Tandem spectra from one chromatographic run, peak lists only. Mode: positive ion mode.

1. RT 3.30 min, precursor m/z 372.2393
{"mz_array": [129.0776, 86.0667, 84.0502, 110.0442, 120.0550, 130.0610, 147.0904, 372.2423, 70.0325, 130.0407, 170.0379, 181.0756, 102.0286, 153.0776],
 "intensity_array": [100, 92, 91, 65, 53, 36, 34, 28, 28, 18, 16, 14, 12, 12]}

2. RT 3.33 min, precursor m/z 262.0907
{"mz_array": [120.0549, 84.0512, 110.0444, 121.0591, 188.1252, 129.0781, 86.0670, 105.0419, 112.0562, 91.0259, 70.0341, 103.0270, 93.0147, 136.0506],
 "intensity_array": [100, 18, 18, 17, 16, 15, 15, 15, 11, 9, 8, 8, 8, 7]}

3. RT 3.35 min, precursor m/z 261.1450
{"mz_array": [120.0548, 188.1239, 103.0260, 105.0429, 86.0671, 84.0516, 129.0759, 113.0078, 130.0407, 189.1283, 110.0441, 91.0256, 114.0642, 121.0579],
 "intensity_array": [100, 42, 16, 14, 12, 9, 9, 9, 8, 7, 7, 6, 6, 5]}

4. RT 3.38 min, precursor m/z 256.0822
{"mz_array": [182.0763, 165.0484, 210.0740, 180.0602, 167.0517, 228.0849, 183.0797, 115.0262, 120.0540, 181.0680, 168.0582, 110.0428, 166.0553],
 "intensity_array": [100, 45, 30, 28, 24, 23, 11, 11, 10, 7, 6, 5, 4]}

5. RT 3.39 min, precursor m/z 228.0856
{"mz_array": [182.0760, 165.0482, 180.0612, 167.0520, 115.0272, 228.0860, 181.0649, 183.0796, 168.0559, 84.0515, 103.0261, 156.0582, 166.0508, 155.0396],
 "intensity_array": [100, 41, 37, 22, 12, 11, 11, 8, 7, 6, 6, 5, 5, 5]}

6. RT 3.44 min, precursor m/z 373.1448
{"mz_array": [198.0475, 355.1302, 129.0769, 214.0435, 232.0561, 110.0427, 84.0497, 241.0574, 86.0660, 199.0515, 197.0426, 120.0558, 356.1289, 327.1347],
 "intensity_array": [100, 70, 51, 49, 36, 32, 28, 22, 20, 18, 17, 15, 13, 13]}

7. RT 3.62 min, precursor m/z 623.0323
{"mz_array": [540.0043, 623.0312, 477.9844, 558.0169, 475.9895, 393.9624, 455.9825, 415.9672, 413.9684, 331.9441, 541.0091, 351.9503, 457.9800, 289.9292],
 "intensity_array": [100, 98, 37, 34, 25, 21, 19, 15, 12, 11, 9, 9, 6, 5]}

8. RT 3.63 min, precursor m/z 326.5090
{"mz_array": [170.0390, 129.0772, 132.0566, 159.0702, 130.0391, 244.1514, 84.0510, 120.0538, 110.0450, 70.0327, 117.0293, 86.0649, 147.0930, 169.0760],
 "intensity_array": [100, 46, 43, 33, 28, 26, 26, 25, 23, 21, 13, 12, 11, 11]}

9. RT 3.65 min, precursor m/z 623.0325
{"mz_array": [623.0311, 540.0040, 477.9853, 558.0156, 475.9898, 393.9626, 455.9830, 331.9439, 413.9701, 541.0045, 415.9677, 351.9555, 457.9770, 353.9481],
 "intensity_array": [100, 89, 33, 24, 20, 19, 15, 11, 11, 9, 9, 6, 6, 6]}

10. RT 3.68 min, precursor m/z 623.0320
{"mz_array": [623.0309, 540.0038, 477.9857, 558.0141, 393.9630, 475.9908, 455.9832, 415.9659, 331.9439, 413.9722, 541.0065, 351.9495, 457.9779, 353.9464],
 "intensity_array": [100, 85, 34, 30, 23, 19, 16, 15, 14, 13, 12, 7, 5, 5]}

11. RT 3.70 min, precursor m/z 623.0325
{"mz_array": [623.0327, 540.0047, 477.9849, 558.0158, 475.9895, 393.9638, 455.9841, 413.9706, 415.9677, 331.9449, 541.0084, 351.9524, 353.9468, 395.9648],
 "intensity_array": [100, 84, 35, 29, 20, 19, 19, 12, 12, 11, 9, 7, 5, 5]}

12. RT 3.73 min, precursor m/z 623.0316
{"mz_array": [623.0308, 540.0034, 477.9847, 558.0154, 393.9641, 475.9879, 455.9834, 415.9648, 413.9690, 541.0068, 331.9431, 289.9290, 351.9528, 291.9268],
 "intensity_array": [100, 90, 35, 28, 20, 18, 15, 11, 10, 9, 8, 6, 5, 4]}

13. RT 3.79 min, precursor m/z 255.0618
{"mz_array": [181.0568, 227.0649, 209.0532, 154.0428, 228.0671, 120.0558, 210.0552, 84.0508, 103.0254, 129.0800, 182.0340, 155.0374, 70.0341, 229.0804],
 "intensity_array": [100, 76, 51, 14, 10, 9, 9, 6, 6, 5, 5, 4, 4, 4]}

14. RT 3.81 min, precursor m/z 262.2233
{"mz_array": [214.1992, 262.2215, 88.0462, 215.2026, 118.0595, 120.0551],
 "intensity_array": [100, 38, 23, 10, 6, 6]}

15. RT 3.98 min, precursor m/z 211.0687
{"mz_array": [169.0550, 193.0572, 211.0688, 167.0393, 170.0582, 168.0463, 194.0602, 185.0506, 166.0441, 192.0495, 140.0255],
 "intensity_array": [100, 88, 75, 19, 8, 7, 7, 6, 5, 5, 4]}

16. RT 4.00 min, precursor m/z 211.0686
{"mz_array": [169.0551, 193.0571, 211.0688, 167.0393, 166.0432, 185.0520, 194.0602, 115.0279, 168.0438, 192.0481],
 "intensity_array": [100, 89, 66, 12, 9, 7, 7, 7, 6, 5]}

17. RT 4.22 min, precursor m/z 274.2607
{"mz_array": [274.2604, 256.2487, 88.0460, 106.0587, 102.0634, 257.2518, 70.0331, 230.2292, 212.2204],
 "intensity_array": [100, 19, 10, 10, 4, 3, 3, 2, 1]}

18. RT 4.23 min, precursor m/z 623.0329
{"mz_array": [623.0317, 540.0037, 477.9850, 558.0162, 393.9644, 475.9879, 455.9828, 413.9686, 415.9657, 541.0096, 331.9445, 351.9508, 289.9297, 457.9776],
 "intensity_array": [100, 86, 28, 23, 18, 16, 13, 10, 8, 8, 8, 6, 6, 4]}

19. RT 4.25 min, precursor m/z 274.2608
{"mz_array": [274.2604, 256.2486, 88.0457, 106.0586, 102.0630, 257.2493, 84.0520, 110.0444, 212.2208, 230.2308, 70.0323, 133.0747, 107.0651, 173.0758],
 "intensity_array": [100, 22, 13, 10, 7, 4, 3, 3, 2, 2, 2, 1, 1, 1]}

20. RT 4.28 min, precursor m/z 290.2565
{"mz_array": [242.2323, 290.2563, 88.0458, 243.2362, 118.0604, 272.2473],
 "intensity_array": [100, 37, 19, 14, 7, 5]}

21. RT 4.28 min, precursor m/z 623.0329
{"mz_array": [623.0311, 540.0038, 477.9869, 558.0147, 393.9640, 475.9894, 455.9818, 413.9695, 541.0065, 415.9642, 331.9464, 457.9785, 291.9266, 289.9324],
 "intensity_array": [100, 79, 28, 24, 17, 15, 14, 12, 10, 9, 8, 6, 5, 5]}

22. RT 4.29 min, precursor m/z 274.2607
{"mz_array": [274.2605, 256.2499, 88.0463, 230.2305, 91.0247, 102.0641, 129.0801, 219.1186, 105.0421, 212.2158, 254.2388],
 "intensity_array": [100, 16, 8, 8, 7, 6, 6, 5, 5, 5, 4]}

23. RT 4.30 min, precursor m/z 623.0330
{"mz_array": [623.0306, 540.0040, 477.9848, 558.0139, 393.9644, 475.9878, 455.9823, 413.9671, 415.9674, 331.9441, 541.0044, 351.9510, 289.9326, 125.9658],
 "intensity_array": [100, 100, 38, 34, 21, 20, 16, 12, 12, 10, 9, 7, 6, 5]}

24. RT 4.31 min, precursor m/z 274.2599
{"mz_array": [254.2328, 274.2599, 100.0479, 272.2435, 255.2344, 256.2513, 88.0447, 86.0286, 72.0512],
 "intensity_array": [100, 43, 20, 17, 12, 11, 7, 6, 4]}

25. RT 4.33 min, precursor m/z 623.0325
{"mz_array": [540.0045, 623.0312, 477.9853, 558.0136, 393.9629, 475.9875, 455.9798, 413.9697, 415.9670, 541.0055, 289.9312, 331.9434, 351.9514, 457.9771],
 "intensity_array": [100, 97, 37, 30, 22, 21, 16, 14, 13, 9, 8, 8, 8, 6]}

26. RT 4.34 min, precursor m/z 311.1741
{"mz_array": [209.0994, 237.0955, 153.0327, 191.0878, 111.0171, 210.1033, 181.1024, 181.0283, 125.0334, 163.0913],
 "intensity_array": [100, 16, 13, 13, 10, 7, 6, 5, 5, 4]}

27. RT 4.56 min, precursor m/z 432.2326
{"mz_array": [119.0595, 135.0564, 107.0581, 120.0629, 136.0598, 129.0299, 147.0409, 85.0000],
 "intensity_array": [100, 64, 22, 13, 7, 6, 5, 5]}

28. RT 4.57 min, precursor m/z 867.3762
{"mz_array": [453.1617, 454.1655, 437.1869, 455.1663],
 "intensity_array": [100, 28, 18, 12]}

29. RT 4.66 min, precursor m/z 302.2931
{"mz_array": [302.2939, 284.2824, 88.0458, 106.0581, 258.2650, 102.0645, 285.2808],
 "intensity_array": [100, 19, 10, 5, 3, 2, 2]}

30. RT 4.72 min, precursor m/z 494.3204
{"mz_array": [184.0531, 104.0789, 86.0667, 494.3171, 185.0575, 124.9740],
 "intensity_array": [100, 24, 12, 11, 6, 5]}

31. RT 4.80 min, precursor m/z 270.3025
{"mz_array": [270.3012, 186.2022, 102.0981, 187.2063, 254.2327, 91.0266, 268.2472, 140.0149, 97.0730, 97.9609, 155.0448],
 "intensity_array": [100, 25, 5, 4, 3, 2, 2, 2, 2, 2, 2]}

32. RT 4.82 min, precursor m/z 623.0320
{"mz_array": [623.0320, 540.0029, 477.9863, 558.0164, 393.9644, 475.9919, 455.9839, 415.9673, 351.9502, 413.9691, 331.9415, 541.0079, 289.9315, 269.9226],
 "intensity_array": [100, 90, 36, 32, 20, 19, 12, 11, 10, 10, 9, 8, 7, 7]}

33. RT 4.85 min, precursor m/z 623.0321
{"mz_array": [623.0324, 540.0044, 477.9861, 558.0146, 393.9637, 455.9838, 475.9892, 541.0071, 413.9691, 415.9679, 331.9436, 333.1913, 457.9823, 351.9539],
 "intensity_array": [100, 88, 35, 26, 17, 17, 17, 13, 12, 10, 8, 7, 6, 5]}

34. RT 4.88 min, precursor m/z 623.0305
{"mz_array": [623.0305, 540.0031, 477.9839, 558.0157, 475.9878, 393.9657, 455.9824, 413.9734, 415.9670, 331.9439, 541.0089, 457.9797, 289.9308, 351.9499],
 "intensity_array": [100, 92, 41, 29, 20, 19, 17, 14, 13, 11, 11, 8, 6, 6]}

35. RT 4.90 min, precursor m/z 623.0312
{"mz_array": [623.0312, 540.0038, 477.9846, 558.0156, 475.9892, 393.9640, 413.9709, 415.9677, 455.9836, 541.0069, 331.9449, 351.9515, 289.9331, 291.9272],
 "intensity_array": [100, 87, 35, 28, 21, 19, 17, 16, 13, 9, 8, 8, 8, 5]}

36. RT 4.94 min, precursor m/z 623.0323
{"mz_array": [623.0316, 540.0032, 477.9863, 558.0143, 475.9892, 393.9629, 455.9831, 415.9669, 413.9688, 331.9424, 289.9309, 541.0074, 351.9513, 457.9792],
 "intensity_array": [100, 88, 32, 30, 20, 16, 15, 15, 10, 7, 7, 6, 6, 5]}

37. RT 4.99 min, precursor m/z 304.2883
{"mz_array": [91.0243, 212.2193, 304.2863, 143.0617, 157.0794, 213.2238, 195.0975, 214.1123, 84.0511, 185.1141, 213.1102, 158.0786, 166.0531],
 "intensity_array": [100, 79, 72, 17, 13, 12, 7, 5, 4, 4, 4, 4, 4]}

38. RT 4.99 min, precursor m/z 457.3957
{"mz_array": [457.3949, 398.3195, 116.0440, 380.3078, 158.0587, 399.3227, 381.3124, 112.0487, 70.0334, 71.0167, 117.0480, 114.0283],
 "intensity_array": [100, 34, 31, 20, 16, 8, 4, 3, 3, 2, 2, 2]}

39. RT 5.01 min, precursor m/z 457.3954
{"mz_array": [457.3947, 116.0442, 398.3196, 158.0587, 380.3079, 399.3226, 112.0484, 70.0331, 381.3113, 117.0483, 334.3000, 282.2671, 88.0465, 354.3269],
 "intensity_array": [100, 43, 35, 25, 22, 9, 6, 5, 5, 3, 2, 2, 2, 2]}

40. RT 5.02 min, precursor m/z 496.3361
{"mz_array": [184.0529, 104.0800, 496.3363, 313.2614, 86.0665, 124.9746, 124.0574, 185.0537, 258.0987],
 "intensity_array": [100, 20, 15, 10, 8, 6, 5, 5, 4]}

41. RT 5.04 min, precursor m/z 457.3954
{"mz_array": [457.3943, 116.0440, 398.3172, 380.3084, 158.0601, 399.3226, 70.0329, 381.3115, 117.0467, 282.2642, 112.0482, 336.3190, 129.0780, 207.0812],
 "intensity_array": [100, 60, 33, 28, 25, 12, 8, 7, 6, 4, 4, 4, 4, 3]}

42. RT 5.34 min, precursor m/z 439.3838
{"mz_array": [380.3066, 439.3830, 381.3106, 265.2391, 191.0883, 336.3109, 121.0745, 437.1834, 107.0584, 116.0448, 81.0384, 247.2256, 135.0925, 382.3168],
 "intensity_array": [100, 60, 32, 25, 14, 12, 11, 11, 9, 8, 7, 7, 6, 6]}

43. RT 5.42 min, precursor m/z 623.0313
{"mz_array": [623.0309, 540.0047, 477.9848, 558.0153, 393.9639, 415.9655, 475.9884, 455.9841, 331.9429, 541.0040, 413.9688, 351.9513, 289.9292, 457.9752],
 "intensity_array": [100, 78, 33, 29, 20, 17, 17, 15, 11, 9, 9, 8, 7, 6]}

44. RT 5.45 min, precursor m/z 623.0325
{"mz_array": [540.0037, 623.0320, 477.9840, 558.0151, 393.9636, 475.9890, 455.9831, 413.9719, 331.9427, 415.9691, 541.0074, 289.9298, 351.9501, 395.9591],
 "intensity_array": [100, 85, 37, 34, 18, 17, 16, 12, 10, 10, 9, 8, 7, 6]}

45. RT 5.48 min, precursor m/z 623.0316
{"mz_array": [623.0328, 540.0045, 477.9858, 558.0161, 475.9901, 393.9628, 455.9816, 415.9672, 413.9703, 331.9458, 541.0079, 351.9521, 269.9217, 457.9763],
 "intensity_array": [100, 99, 33, 32, 23, 20, 15, 14, 13, 11, 9, 9, 7, 6]}

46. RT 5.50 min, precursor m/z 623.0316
{"mz_array": [540.0031, 623.0330, 477.9850, 558.0141, 475.9875, 393.9624, 455.9814, 413.9699, 415.9677, 331.9440, 457.9779, 541.0051, 289.9309, 269.9247],
 "intensity_array": [100, 96, 42, 35, 23, 21, 17, 15, 12, 11, 9, 8, 7, 7]}

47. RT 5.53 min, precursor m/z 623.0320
{"mz_array": [623.0317, 540.0028, 477.9850, 558.0151, 393.9640, 455.9834, 475.9900, 331.9441, 415.9673, 413.9708, 541.0070, 351.9506, 395.9614, 457.9772],
 "intensity_array": [100, 90, 39, 27, 22, 16, 16, 12, 11, 10, 9, 9, 5, 5]}

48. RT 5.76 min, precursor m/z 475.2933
{"mz_array": [251.0312, 363.1632, 307.0973, 308.1021, 364.1695, 269.0374, 252.0365, 325.1016, 473.3570, 419.2259],
 "intensity_array": [100, 76, 66, 25, 20, 8, 7, 6, 5, 5]}

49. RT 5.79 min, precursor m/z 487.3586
{"mz_array": [485.1067, 176.0443, 123.0269],
 "intensity_array": [100, 7, 5]}

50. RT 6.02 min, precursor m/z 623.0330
{"mz_array": [623.0319, 540.0026, 558.0147, 477.9866, 475.9889, 393.9636, 413.9708, 541.0060, 455.9820, 331.9444, 415.9668, 351.9531, 125.9652, 291.9249],
 "intensity_array": [100, 97, 37, 35, 26, 25, 21, 16, 14, 14, 11, 7, 5, 5]}

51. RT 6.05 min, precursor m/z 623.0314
{"mz_array": [540.0048, 623.0309, 477.9850, 558.0148, 475.9904, 393.9632, 455.9826, 413.9702, 351.9481, 415.9660, 331.9453, 541.0067, 289.9318, 395.9574],
 "intensity_array": [100, 98, 38, 37, 24, 18, 14, 12, 11, 11, 10, 8, 6, 6]}

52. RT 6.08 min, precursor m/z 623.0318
{"mz_array": [623.0314, 540.0035, 477.9863, 558.0143, 475.9920, 455.9812, 393.9648, 415.9657, 331.9441, 541.0067, 413.9719, 351.9503, 457.9767, 125.9653],
 "intensity_array": [100, 81, 33, 25, 17, 16, 16, 13, 11, 8, 8, 7, 6, 5]}

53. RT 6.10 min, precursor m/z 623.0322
{"mz_array": [540.0039, 623.0307, 477.9847, 558.0154, 393.9632, 475.9880, 455.9823, 413.9705, 415.9693, 331.9457, 541.0038, 457.9807, 478.9826, 351.9491],
 "intensity_array": [100, 98, 39, 31, 28, 26, 18, 14, 13, 9, 7, 6, 6, 6]}

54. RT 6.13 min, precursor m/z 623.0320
{"mz_array": [623.0306, 540.0035, 477.9872, 558.0153, 455.9805, 393.9646, 475.9898, 413.9727, 415.9642, 541.0079, 331.9434, 289.9333, 457.9817, 290.9183],
 "intensity_array": [100, 87, 34, 29, 18, 18, 18, 13, 11, 10, 9, 8, 7, 5]}

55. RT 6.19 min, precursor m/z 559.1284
{"mz_array": [559.1279, 184.9636, 286.9985, 301.0490, 357.0587, 146.8895, 137.0360],
 "intensity_array": [100, 8, 6, 6, 5, 5, 5]}

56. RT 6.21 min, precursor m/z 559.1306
{"mz_array": [559.1302, 357.0606, 301.1949, 301.0490, 223.0454, 224.0479, 73.0147, 227.0342, 225.0297, 300.0520, 373.0840, 268.9814, 356.0638, 225.0468],
 "intensity_array": [100, 7, 6, 4, 4, 4, 4, 3, 3, 3, 3, 3, 3, 2]}

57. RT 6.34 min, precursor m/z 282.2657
{"mz_array": [240.2513, 88.0470, 118.0398, 111.0907, 116.0820, 111.0501, 97.0723],
 "intensity_array": [100, 52, 47, 42, 38, 33, 32]}

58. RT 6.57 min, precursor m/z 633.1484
{"mz_array": [633.1505, 357.0600, 356.0622, 299.0511, 355.0582, 223.0437, 184.8745, 224.0502, 226.0261, 358.0578, 70.9336, 225.0302, 247.1910, 283.0363],
 "intensity_array": [100, 13, 6, 5, 5, 4, 3, 3, 3, 3, 3, 3, 3, 3]}

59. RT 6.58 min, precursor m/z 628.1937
{"mz_array": [355.0602, 223.0450, 299.0485, 284.9986, 356.0624, 371.0905, 225.0261, 357.0580, 266.9833, 359.0183, 372.0935, 281.0417, 341.0055, 360.0171],
 "intensity_array": [100, 47, 43, 33, 32, 21, 19, 18, 18, 17, 15, 13, 12, 12]}

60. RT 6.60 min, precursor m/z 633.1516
{"mz_array": [633.1501, 357.0592, 355.0596, 223.0511, 358.0591, 301.0482, 356.0612, 284.9928, 268.9854, 225.0286, 431.0807, 299.0457, 266.9857, 286.9947],
 "intensity_array": [100, 9, 6, 4, 3, 3, 3, 3, 3, 3, 2, 2, 2, 2]}

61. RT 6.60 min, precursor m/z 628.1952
{"mz_array": [355.0597, 223.0469, 299.0493, 284.9953, 356.0637, 281.0370, 359.0192, 357.0534, 225.0262, 266.9838, 224.0489, 297.0729, 167.0349, 360.0197],
 "intensity_array": [100, 48, 35, 30, 28, 25, 22, 18, 17, 16, 13, 12, 12, 10]}

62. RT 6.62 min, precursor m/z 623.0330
{"mz_array": [623.0311, 540.0044, 477.9846, 558.0162, 475.9908, 455.9799, 393.9644, 541.0038, 413.9697, 415.9661, 351.9506, 457.9821, 331.9442, 289.9295],
 "intensity_array": [100, 78, 29, 27, 17, 17, 17, 10, 9, 9, 8, 8, 8, 5]}

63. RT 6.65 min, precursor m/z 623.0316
{"mz_array": [623.0306, 540.0023, 558.0151, 477.9830, 393.9627, 475.9890, 455.9839, 415.9665, 351.9516, 331.9421, 413.9711, 289.9289, 541.0038, 478.9836],
 "intensity_array": [100, 79, 32, 30, 22, 21, 19, 12, 11, 9, 8, 7, 6, 5]}

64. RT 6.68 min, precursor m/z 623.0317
{"mz_array": [623.0319, 540.0036, 477.9835, 558.0144, 475.9918, 393.9645, 455.9841, 413.9704, 415.9678, 331.9463, 351.9513, 620.4101, 541.0079, 620.9174],
 "intensity_array": [100, 90, 40, 30, 25, 21, 15, 14, 11, 9, 9, 7, 6, 6]}

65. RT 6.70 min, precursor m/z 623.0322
{"mz_array": [623.0316, 540.0051, 477.9875, 558.0164, 393.9623, 455.9812, 475.9886, 415.9659, 413.9680, 331.9442, 541.0020, 289.9286, 290.9151, 457.9774],
 "intensity_array": [100, 91, 34, 32, 24, 22, 20, 11, 11, 8, 8, 6, 6, 5]}

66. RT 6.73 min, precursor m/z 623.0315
{"mz_array": [623.0319, 540.0032, 477.9857, 558.0142, 475.9892, 393.9609, 455.9796, 413.9695, 541.0104, 415.9647, 331.9456, 351.9508, 457.9842, 269.9214],
 "intensity_array": [100, 91, 45, 41, 25, 24, 19, 16, 14, 13, 12, 8, 8, 7]}

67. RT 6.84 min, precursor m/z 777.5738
{"mz_array": [777.5735, 365.1005, 242.9313, 437.1828, 198.9797, 602.5101, 329.1848, 284.7997],
 "intensity_array": [100, 4, 3, 2, 2, 2, 2, 2]}

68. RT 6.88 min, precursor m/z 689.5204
{"mz_array": [689.5181, 686.4399, 687.4875, 184.8741, 176.9925, 203.0352, 527.1689, 188.0087, 353.2534, 365.1060],
 "intensity_array": [100, 6, 4, 3, 2, 2, 2, 2, 1, 1]}

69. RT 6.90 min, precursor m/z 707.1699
{"mz_array": [707.1690, 357.0593, 284.9975, 705.5059, 300.0458, 223.0468, 355.0598, 224.0480, 359.0244, 267.9838, 343.0085, 371.0893, 358.0562, 297.0682],
 "intensity_array": [100, 8, 6, 5, 5, 4, 4, 4, 3, 3, 3, 3, 2, 2]}

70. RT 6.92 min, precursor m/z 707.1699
{"mz_array": [707.1708, 355.0573, 356.0588, 357.0612, 299.0508, 343.0020, 360.0174, 371.0935, 431.0807, 373.0852, 223.0482, 361.0188, 359.0167, 301.0467],
 "intensity_array": [100, 9, 7, 6, 4, 3, 3, 3, 3, 3, 3, 2, 2, 2]}

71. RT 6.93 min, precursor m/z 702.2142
{"mz_array": [355.0601, 299.0507, 356.0597, 359.0184, 223.0472, 284.9969, 429.0797, 341.0079, 357.0618, 281.0384, 371.0930, 430.0839, 225.0266, 360.0162],
 "intensity_array": [100, 40, 35, 35, 31, 24, 21, 21, 20, 19, 18, 16, 16, 14]}

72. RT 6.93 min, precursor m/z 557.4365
{"mz_array": [557.4366, 184.8706, 283.2508, 555.3697, 161.9924],
 "intensity_array": [100, 3, 2, 2, 2]}

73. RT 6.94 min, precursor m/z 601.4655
{"mz_array": [601.4663, 365.0943, 209.0570, 179.0092, 146.8873],
 "intensity_array": [100, 14, 5, 5, 4]}

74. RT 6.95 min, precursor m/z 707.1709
{"mz_array": [707.1707, 357.0604, 365.1023, 355.0598, 431.0810, 373.0960, 284.9961, 356.0631, 361.0201, 705.4950, 359.0160, 299.0521, 184.8691, 283.0398],
 "intensity_array": [100, 12, 8, 7, 6, 6, 5, 5, 4, 3, 3, 3, 3, 3]}

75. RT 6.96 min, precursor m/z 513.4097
{"mz_array": [513.4074, 283.2498, 256.2493, 203.0370, 274.2601, 228.2199, 284.2625, 245.1370, 181.0648, 511.4052, 432.2950],
 "intensity_array": [100, 47, 30, 7, 7, 6, 6, 5, 5, 5, 4]}

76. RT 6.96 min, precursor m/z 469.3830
{"mz_array": [469.3814, 154.0634, 184.9558, 172.0213],
 "intensity_array": [100, 7, 5, 5]}

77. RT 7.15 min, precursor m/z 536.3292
{"mz_array": [365.1588, 309.0943, 499.2720, 253.0277, 282.2657, 366.1619, 310.0987, 421.2240, 254.0283, 281.2849, 365.0963, 327.1082, 422.2274, 500.2723],
 "intensity_array": [100, 98, 60, 59, 49, 31, 25, 20, 15, 12, 10, 8, 8, 6]}

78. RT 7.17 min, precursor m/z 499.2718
{"mz_array": [499.2731, 497.3750, 184.8684, 132.9651, 210.0314, 330.1374, 409.2475, 83.0578, 183.0450],
 "intensity_array": [100, 15, 7, 6, 6, 6, 5, 5, 5]}

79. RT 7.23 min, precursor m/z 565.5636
{"mz_array": [310.3001, 282.2675, 309.3161, 311.3041, 327.3279, 283.2682, 281.2841, 299.2938, 565.5660, 328.3216, 184.8673, 284.2755, 184.9576, 300.2962],
 "intensity_array": [100, 96, 26, 24, 23, 23, 21, 18, 9, 8, 7, 6, 5, 5]}

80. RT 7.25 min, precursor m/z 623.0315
{"mz_array": [540.0042, 623.0330, 477.9847, 558.0150, 475.9908, 393.9621, 455.9848, 413.9709, 415.9630, 331.9434, 289.9319, 541.0044, 457.9789, 333.9412],
 "intensity_array": [100, 99, 41, 32, 24, 23, 17, 14, 13, 13, 12, 11, 8, 7]}

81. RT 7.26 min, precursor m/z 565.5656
{"mz_array": [282.2679, 310.2989, 281.2806, 299.2922, 311.3031, 327.3246, 283.2696, 309.3142, 328.3318, 184.9591, 565.5677, 301.3005, 365.0920, 300.2982],
 "intensity_array": [100, 83, 27, 26, 26, 23, 22, 20, 11, 8, 5, 5, 5, 5]}

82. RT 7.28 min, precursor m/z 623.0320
{"mz_array": [623.0317, 540.0043, 477.9850, 558.0139, 475.9901, 393.9638, 455.9819, 415.9677, 413.9696, 331.9428, 351.9497, 541.0127, 289.9303, 287.9337],
 "intensity_array": [100, 94, 36, 27, 22, 21, 18, 14, 11, 10, 10, 8, 7, 5]}

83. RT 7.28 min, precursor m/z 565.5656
{"mz_array": [282.2664, 310.3001, 299.2946, 311.3044, 327.3280, 283.2677, 309.3129, 281.2835, 328.3309, 565.5594, 300.3001],
 "intensity_array": [100, 90, 35, 24, 21, 20, 15, 15, 8, 7, 6]}

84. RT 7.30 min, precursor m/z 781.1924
{"mz_array": [781.1901, 357.0593, 299.0518, 356.0624, 355.0626, 300.0509, 359.0209, 301.0501, 223.0462, 361.0165, 371.0910, 372.0948, 373.0928, 224.0477],
 "intensity_array": [100, 20, 14, 14, 14, 8, 8, 7, 7, 6, 6, 6, 6, 6]}

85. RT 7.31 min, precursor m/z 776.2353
{"mz_array": [355.0616, 356.0622, 359.0208, 299.0527, 223.0463, 357.0587, 371.0932, 429.0798, 284.9955, 281.0378, 225.0275, 300.0555, 341.0111, 297.0714],
 "intensity_array": [100, 47, 43, 34, 32, 29, 20, 19, 18, 16, 14, 14, 14, 13]}

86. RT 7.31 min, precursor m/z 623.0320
{"mz_array": [623.0312, 540.0035, 558.0163, 477.9848, 475.9885, 415.9638, 413.9721, 393.9659, 455.9851, 541.0084, 351.9536, 125.9666, 289.9286, 331.9437],
 "intensity_array": [100, 78, 27, 26, 19, 15, 12, 12, 12, 9, 7, 5, 5, 5]}

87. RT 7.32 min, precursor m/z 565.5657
{"mz_array": [282.2661, 310.3000, 299.2941, 327.3273, 309.3154, 281.2831, 311.3038, 283.2678, 565.5629, 328.3291, 300.2940],
 "intensity_array": [100, 74, 22, 22, 20, 17, 16, 15, 9, 6, 5]}

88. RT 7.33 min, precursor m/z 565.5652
{"mz_array": [310.3001, 282.2667, 311.3045, 281.2821, 299.2935, 327.3242, 283.2711, 309.3150, 565.5649, 328.3325, 300.2962],
 "intensity_array": [100, 98, 20, 19, 19, 18, 17, 17, 9, 6, 6]}

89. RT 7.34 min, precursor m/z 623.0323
{"mz_array": [540.0037, 623.0317, 477.9863, 558.0137, 475.9862, 393.9637, 413.9700, 415.9697, 455.9858, 331.9424, 351.9462, 541.0103, 289.9270, 373.9591],
 "intensity_array": [100, 91, 32, 27, 16, 14, 13, 11, 11, 7, 7, 6, 5, 5]}

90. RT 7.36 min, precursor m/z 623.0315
{"mz_array": [623.0333, 540.0038, 477.9829, 558.0153, 393.9597, 415.9640, 455.9819, 475.9850, 541.0062, 413.9725, 331.9500, 291.9281, 351.9479, 395.9540],
 "intensity_array": [100, 99, 38, 29, 22, 15, 15, 15, 12, 10, 9, 7, 7, 7]}

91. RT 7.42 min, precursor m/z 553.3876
{"mz_array": [313.1698, 551.3532, 553.3874, 550.6251, 551.6290, 314.1722, 263.1835, 203.0348, 315.1682, 184.8709],
 "intensity_array": [100, 60, 49, 44, 24, 19, 7, 5, 4, 4]}

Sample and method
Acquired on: impact HD
Study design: Amycolatopsis sp. AA4 was grown on ISP2 agar and extracted to profile its metabolites by LC-MS/MS. Culture extracts are run alongside uninoculated medium controls, analysis blanks and pooled QC samples.
Medium: ISP2 agar
Run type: medium control
Method: C18 reversed phase, positive ESI, Q-TOF (impact HD)
Extract: 50% methanol in water
Project: Amycolatopsis sp AA4 - small dataset
